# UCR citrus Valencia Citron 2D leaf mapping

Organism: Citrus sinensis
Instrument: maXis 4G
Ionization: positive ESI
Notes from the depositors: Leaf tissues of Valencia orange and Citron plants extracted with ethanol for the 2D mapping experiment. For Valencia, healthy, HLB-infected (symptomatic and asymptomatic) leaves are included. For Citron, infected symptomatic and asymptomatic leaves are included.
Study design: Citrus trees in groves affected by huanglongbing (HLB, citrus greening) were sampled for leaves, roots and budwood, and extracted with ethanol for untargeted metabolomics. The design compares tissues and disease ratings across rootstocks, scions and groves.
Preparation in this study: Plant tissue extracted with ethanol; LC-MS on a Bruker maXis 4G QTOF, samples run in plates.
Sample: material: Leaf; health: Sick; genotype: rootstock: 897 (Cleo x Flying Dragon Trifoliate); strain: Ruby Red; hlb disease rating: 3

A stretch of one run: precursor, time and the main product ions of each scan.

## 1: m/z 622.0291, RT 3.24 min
strong (>30%): 622.0291
medium (5-30%): 540.0050 558.0254
weak (<5%): 180.1779 245.9354 246.9241 247.9189 248.0021 248.9185 254.9293 269.9394 274.1050 289.9439 291.1245 292.9187 310.0105 311.9485 317.0565 329.9583 331.9639 351.9615 393.9986 442.0958 475.9818 477.9930 504.1748 592.0193 619.2028

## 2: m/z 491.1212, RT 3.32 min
strong (>30%): 177.0544
medium (5-30%): 105.0346 145.0284 149.0616 178.0570 207.0618 419.8584
weak (<5%): 107.0878 121.1006 132.0534 134.9724 146.0354 147.0357 159.1156 163.0379 199.1404 214.0327 223.1674 226.8922 331.0804 348.0742 351.1991 371.4234 391.8733 392.8518 423.1111 435.0335 473.1368

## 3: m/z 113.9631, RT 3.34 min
strong (>30%): 90.9458 113.9626
medium (5-30%): 100.9336 108.9553

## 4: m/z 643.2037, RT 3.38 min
strong (>30%): 137.0609 201.0536 305.0805 325.1087 337.1051 355.1166 356.1219
medium (5-30%): 138.0646 177.0494 215.7809 234.0668 235.0728 237.0875 249.0912 262.0635 265.0836 277.0895 290.0602 306.0857 307.0616 309.1130 319.0930 326.1139 338.1065 339.1108 356.0808 357.1191 517.1687

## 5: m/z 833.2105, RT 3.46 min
strong (>30%): 833.2151
medium (5-30%): 127.0421 156.8425 238.0800 253.0811 259.1888 295.0569 365.0745 413.1677 435.0830 463.1239 474.1836 513.0889 517.1479 539.1471 561.1259 601.2771 638.5652 644.1780 645.1301 677.9627 747.2163 747.7322 789.2297 790.2068 829.8365 831.2155
weak (<5%): 123.0443

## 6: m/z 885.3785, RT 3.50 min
strong (>30%): 885.3895
medium (5-30%): 146.0332 146.0612 157.0970 158.0995 173.0929 185.0938 189.0669 207.0728 232.0681 237.1433 261.1219 272.0684 305.2959 314.1647 330.1415 361.1482 369.1264 378.1175 387.9523 475.0676 525.0997 557.2042 605.2433 642.8994 651.1635 731.2305 868.3368

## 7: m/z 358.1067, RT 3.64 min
strong (>30%): 153.0191 163.0755 253.0585 287.0921 317.0782 326.0876 335.0896
medium (5-30%): 86.0312 129.0532 161.0606 177.9807 200.9952 203.0195 233.8721 237.0356 238.7338 259.0451 296.0720 301.6738 306.1216 308.0294 315.0280 322.7326 327.0984 335.0171 343.0565 347.1006 356.2650

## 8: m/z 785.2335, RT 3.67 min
strong (>30%): 207.0653 271.0579 785.2334
medium (5-30%): 119.0509 127.0373 147.0421 157.0933 164.0405 175.0387 177.0421 179.0251 181.0523 206.9289 224.9798 233.0252 244.0829 245.1026 255.1956 283.0974 351.0961 455.0772 541.2064 546.9710 551.0356 602.8027 707.2480 739.3638 765.2947

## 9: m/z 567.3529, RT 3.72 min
strong (>30%): 567.3494
medium (5-30%): 137.0596 143.0925 178.0534 224.0953 242.0375 242.1128 258.0802 269.1814 270.1809 327.1985 337.1064 339.2014 355.1980 356.2003 408.2336 440.1440 454.2677 468.2761 497.2710 498.3925 508.7023 511.4580 520.9461 521.1541 526.0655 539.3499 540.3788

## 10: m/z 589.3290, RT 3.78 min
strong (>30%): 589.3323
medium (5-30%): 153.0221 173.0966 181.1323 196.9457 207.0637 210.8253 245.0837 307.6993 323.0580 467.2891 531.0356 586.7097
weak (<5%): 175.0405 189.0031 216.0449 256.9746 291.0825 303.2147 317.0550 347.0715 374.0606 410.9375 418.9085 440.2253 519.5021 527.3271 554.0368

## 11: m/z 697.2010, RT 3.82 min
strong (>30%): 391.1023
medium (5-30%): 361.0551 376.0762 392.1106 697.1973
weak (<5%): 103.0210 121.1560 127.0391 145.0456 163.0789 177.0088 247.0822 254.7193 267.1735 268.9235 316.0492 334.0688 345.0789 403.8699 404.0690 444.8858 487.1800 491.1427 622.0057 627.4883 676.1628 677.0781 677.2516

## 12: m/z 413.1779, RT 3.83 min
strong (>30%): 413.1816
medium (5-30%): 91.0384 101.0728 126.1310 148.0565 162.0464 182.0685 191.0408 219.1704 227.0913 233.1223 245.0528 251.0261 252.9412 257.0105 258.0804 267.1143 290.0944 334.8682 385.1912 391.0791 395.1906 411.2165
weak (<5%): 187.0969 219.0567 238.0771 283.0844 302.8745
